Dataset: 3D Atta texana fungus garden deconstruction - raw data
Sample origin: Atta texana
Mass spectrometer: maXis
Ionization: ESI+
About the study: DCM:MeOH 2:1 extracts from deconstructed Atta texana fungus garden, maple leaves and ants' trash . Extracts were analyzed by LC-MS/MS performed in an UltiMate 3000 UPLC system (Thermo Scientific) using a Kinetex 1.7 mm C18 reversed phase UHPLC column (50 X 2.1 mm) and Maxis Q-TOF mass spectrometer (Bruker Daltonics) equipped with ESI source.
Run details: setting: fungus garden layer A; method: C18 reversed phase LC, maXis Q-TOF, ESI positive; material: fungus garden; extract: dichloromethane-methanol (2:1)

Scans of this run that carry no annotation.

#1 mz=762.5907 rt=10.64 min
peak_mz <- c(240.1555, 262.1369, 306.1380, 380.2040, 418.2588, 492.3242, 494.3463, 538.3373, 604.4557, 606.4738, 650.4624, 651.4636, 759.5898, 762.5876)
abundance <- c(13, 21, 28, 16, 14, 15, 28, 24, 13, 16, 53, 17, 11, 100)

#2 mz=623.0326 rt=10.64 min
peak_mz <- c(352.9435, 373.9714, 393.9770, 413.9754, 414.9733, 415.9678, 455.9866, 457.9823, 475.9952, 477.9895, 540.0098, 558.0152, 559.0021, 623.0354)
abundance <- c(9, 9, 19, 24, 13, 15, 31, 19, 19, 41, 88, 40, 10, 100)

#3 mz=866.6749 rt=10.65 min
peak_mz <- c(144.0805, 176.0691, 190.0401, 190.8946, 206.9939, 501.3829, 592.2996, 639.5059, 704.6213, 862.4926, 863.4688, 863.5314, 864.6199, 866.6753)
abundance <- c(4, 4, 4, 5, 4, 6, 4, 7, 4, 13, 9, 4, 5, 100)

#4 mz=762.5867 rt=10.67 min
peak_mz <- c(135.1172, 184.0922, 288.1238, 306.1301, 309.1531, 336.2207, 418.2523, 426.2136, 474.3225, 494.3543, 538.3376, 604.4485, 650.4678, 762.5865)
abundance <- c(7, 10, 6, 8, 7, 6, 7, 10, 10, 9, 19, 13, 38, 100)

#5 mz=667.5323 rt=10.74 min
peak_mz <- c(132.0864, 189.1678, 233.0620, 253.1959, 255.2386, 256.2282, 325.2028, 387.2479, 497.4597, 540.0014, 546.4563, 622.0132, 647.2745, 665.4350)
abundance <- c(67, 71, 67, 73, 68, 62, 66, 94, 72, 100, 68, 72, 64, 81)

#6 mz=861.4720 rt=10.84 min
peak_mz <- c(181.0718, 183.1123, 223.0623, 225.0537, 237.0773, 238.0810, 239.0736, 299.0571, 311.0926, 312.0923, 355.0673, 385.1112, 605.2360, 861.4741)
abundance <- c(3, 3, 4, 3, 100, 18, 6, 6, 5, 3, 3, 3, 5, 20)

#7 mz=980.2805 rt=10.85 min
peak_mz <- c(167.0526, 225.0399, 239.0939, 299.0605, 301.0573, 355.0684, 356.0702, 359.0256, 360.0289, 415.0356, 429.0907, 430.0892, 431.0868, 503.1030)
abundance <- c(43, 43, 100, 96, 20, 85, 21, 70, 25, 29, 55, 31, 19, 23)

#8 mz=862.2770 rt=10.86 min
peak_mz <- c(159.1179, 223.0593, 237.0770, 238.0784, 239.0775, 278.0534, 299.0612, 311.0933, 313.2737, 325.2466, 355.0702, 589.4942, 605.2224, 605.2537)
abundance <- c(2, 3, 100, 32, 10, 2, 3, 7, 3, 2, 2, 4, 3, 3)

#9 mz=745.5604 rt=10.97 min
peak_mz <- c(119.0863, 148.9978, 179.1367, 193.1565, 303.2250, 347.1780, 351.2097, 418.3540, 460.2864, 521.3141, 617.4836, 633.4340, 743.5768, 745.5558)
abundance <- c(6, 7, 6, 6, 6, 6, 7, 8, 7, 18, 6, 24, 9, 100)

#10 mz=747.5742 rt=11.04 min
peak_mz <- c(121.0963, 242.0743, 264.1335, 349.1937, 351.2114, 370.3571, 523.3239, 633.4283, 635.4527, 636.4603, 637.4507, 744.4757, 745.5721, 747.5781)
abundance <- c(3, 3, 3, 4, 3, 3, 10, 3, 19, 5, 4, 4, 19, 100)

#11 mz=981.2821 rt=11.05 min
peak_mz <- c(167.0530, 225.0418, 239.0933, 240.0962, 299.0613, 300.0608, 301.0606, 355.0700, 356.0696, 359.0288, 360.0304, 429.0887, 430.0911, 503.1106)
abundance <- c(39, 48, 100, 16, 92, 33, 17, 64, 19, 52, 20, 36, 17, 17)

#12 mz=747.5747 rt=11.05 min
peak_mz <- c(161.1389, 186.1320, 349.1965, 351.2159, 417.2868, 516.5475, 523.3282, 524.3342, 635.4530, 636.4509, 637.4564, 744.4824, 745.5789, 747.5770)
abundance <- c(4, 3, 5, 6, 5, 4, 10, 4, 20, 5, 4, 4, 13, 100)

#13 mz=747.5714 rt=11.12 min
peak_mz <- c(181.0429, 194.9988, 248.1281, 281.2479, 283.1494, 350.1978, 351.2092, 523.3499, 633.4358, 634.4338, 635.4513, 636.4590, 745.5644, 747.5751)
abundance <- c(6, 6, 9, 7, 5, 6, 11, 7, 19, 9, 24, 9, 16, 100)

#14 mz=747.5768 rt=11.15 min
peak_mz <- c(118.0871, 123.0789, 135.0808, 351.2067, 352.2141, 521.3207, 523.3224, 634.4453, 635.4433, 636.4623, 637.4401, 702.9592, 745.5553, 747.5710)
abundance <- c(8, 7, 7, 6, 6, 9, 6, 8, 18, 6, 7, 6, 33, 100)

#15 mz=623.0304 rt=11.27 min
peak_mz <- c(125.9871, 189.9588, 191.9478, 248.9768, 268.9866, 291.9448, 393.9653, 413.9747, 455.9163, 477.9885, 540.0103, 541.0070, 558.0129, 623.0303)
abundance <- c(10, 12, 12, 19, 12, 16, 14, 18, 12, 30, 98, 12, 14, 100)

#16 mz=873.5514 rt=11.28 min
peak_mz <- c(95.0799, 107.0833, 396.3405, 535.2335, 536.2440, 537.2458, 567.2620, 593.2788, 594.2444, 595.2518, 596.2613, 597.2642, 598.2615, 873.5561)
abundance <- c(3, 3, 3, 55, 23, 6, 4, 5, 38, 100, 36, 9, 4, 51)

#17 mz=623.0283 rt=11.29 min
peak_mz <- c(248.9809, 269.9311, 269.9959, 331.9462, 349.9705, 393.9718, 433.9827, 455.9913, 476.0002, 477.9879, 478.9913, 540.0067, 541.0079, 558.0192)
abundance <- c(17, 21, 15, 20, 19, 38, 18, 30, 39, 36, 18, 100, 32, 54)

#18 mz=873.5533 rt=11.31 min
peak_mz <- c(135.0785, 147.1194, 522.2314, 535.2322, 536.2336, 537.2413, 568.2611, 594.2489, 595.2542, 596.2567, 597.2593, 598.2729, 846.5461, 873.5518)
abundance <- c(2, 2, 2, 72, 23, 3, 3, 40, 100, 44, 6, 3, 2, 43)

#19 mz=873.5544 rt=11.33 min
peak_mz <- c(109.1030, 125.1375, 165.1597, 535.2308, 536.2329, 537.2330, 567.2596, 584.5042, 594.2441, 595.2521, 596.2546, 597.2583, 857.7487, 873.5452)
abundance <- c(3, 3, 3, 67, 21, 4, 3, 3, 21, 100, 31, 10, 3, 31)

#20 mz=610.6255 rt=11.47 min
peak_mz <- c(281.2959, 282.2793, 283.2824, 299.3037, 300.3055, 309.3260, 310.3100, 311.3157, 312.3140, 327.3360, 328.3383, 565.5669, 566.5651)
abundance <- c(25, 91, 13, 35, 6, 17, 100, 17, 2, 34, 11, 11, 5)

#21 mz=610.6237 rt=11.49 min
peak_mz <- c(281.2920, 282.2762, 283.2782, 299.3048, 300.3100, 309.3231, 310.3100, 311.3129, 312.3119, 327.3378, 328.3364, 329.3467, 565.5658, 566.5573)
abundance <- c(36, 78, 16, 50, 7, 17, 100, 13, 2, 34, 8, 2, 13, 5)

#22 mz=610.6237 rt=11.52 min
peak_mz <- c(164.1035, 169.0977, 281.2942, 282.2768, 283.2819, 299.3059, 300.3112, 309.3215, 310.3081, 311.3153, 327.3321, 328.3418, 565.5657, 566.5549)
abundance <- c(6, 6, 33, 100, 21, 28, 7, 17, 100, 18, 25, 14, 11, 6)

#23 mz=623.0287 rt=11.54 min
peak_mz <- c(125.9850, 267.9441, 351.9615, 413.9776, 415.9778, 455.9824, 457.9829, 475.9928, 477.9891, 540.0140, 558.0114, 559.0272, 621.3940, 623.0342)
abundance <- c(19, 17, 29, 28, 30, 40, 17, 22, 28, 71, 50, 22, 17, 100)

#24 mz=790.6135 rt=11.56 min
peak_mz <- c(130.9877, 177.1572, 181.1215, 282.1232, 309.2813, 355.2476, 419.3515, 420.2596, 421.2704, 422.2652, 597.4968, 722.6250, 723.6281, 724.1459)
abundance <- c(6, 7, 5, 8, 6, 7, 5, 13, 18, 9, 5, 100, 47, 6)

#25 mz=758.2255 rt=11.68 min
peak_mz <- c(149.0421, 167.0553, 225.0426, 239.0895, 240.0929, 281.0508, 299.0608, 300.0571, 344.9807, 355.0689, 359.0243, 360.0347, 415.0370, 429.0909)
abundance <- c(14, 39, 32, 43, 14, 11, 100, 32, 19, 33, 54, 18, 18, 26)

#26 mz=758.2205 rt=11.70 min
peak_mz <- c(167.0504, 225.0412, 239.0919, 240.0931, 299.0599, 300.0656, 301.0557, 355.0701, 359.0261, 360.0299, 361.0231, 415.0359, 416.0318, 429.0930)
abundance <- c(19, 40, 44, 18, 100, 22, 19, 34, 61, 27, 20, 36, 19, 19)

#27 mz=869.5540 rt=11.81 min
peak_mz <- c(201.0349, 243.0602, 276.1745, 461.2507, 474.3569, 520.2528, 533.2534, 534.2519, 561.3371, 565.2535, 592.2744, 593.2734, 594.2807, 869.5531)
abundance <- c(5, 6, 5, 6, 5, 6, 57, 21, 5, 5, 38, 100, 31, 91)

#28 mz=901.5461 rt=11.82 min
peak_mz <- c(167.0528, 221.0831, 225.0401, 239.0932, 285.0070, 299.0590, 355.0675, 359.0277, 373.0832, 418.9958, 429.0884, 605.2387, 606.2391, 623.2480)
abundance <- c(21, 18, 29, 78, 17, 74, 100, 62, 19, 18, 58, 78, 37, 33)

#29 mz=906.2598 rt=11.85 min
peak_mz <- c(167.0528, 225.0418, 239.0931, 240.0940, 299.0602, 355.0690, 356.0673, 357.0685, 359.0267, 360.0289, 373.0797, 415.0351, 429.0894, 430.0869)
abundance <- c(37, 34, 83, 17, 59, 100, 25, 19, 68, 16, 15, 14, 58, 26)

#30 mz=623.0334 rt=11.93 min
peak_mz <- c(291.9387, 309.9651, 331.9588, 393.9644, 411.9748, 413.9754, 415.9780, 475.9848, 477.9926, 540.0040, 541.0038, 558.0150, 620.3915, 623.0339)
abundance <- c(15, 12, 25, 35, 15, 21, 21, 28, 40, 100, 26, 30, 13, 77)
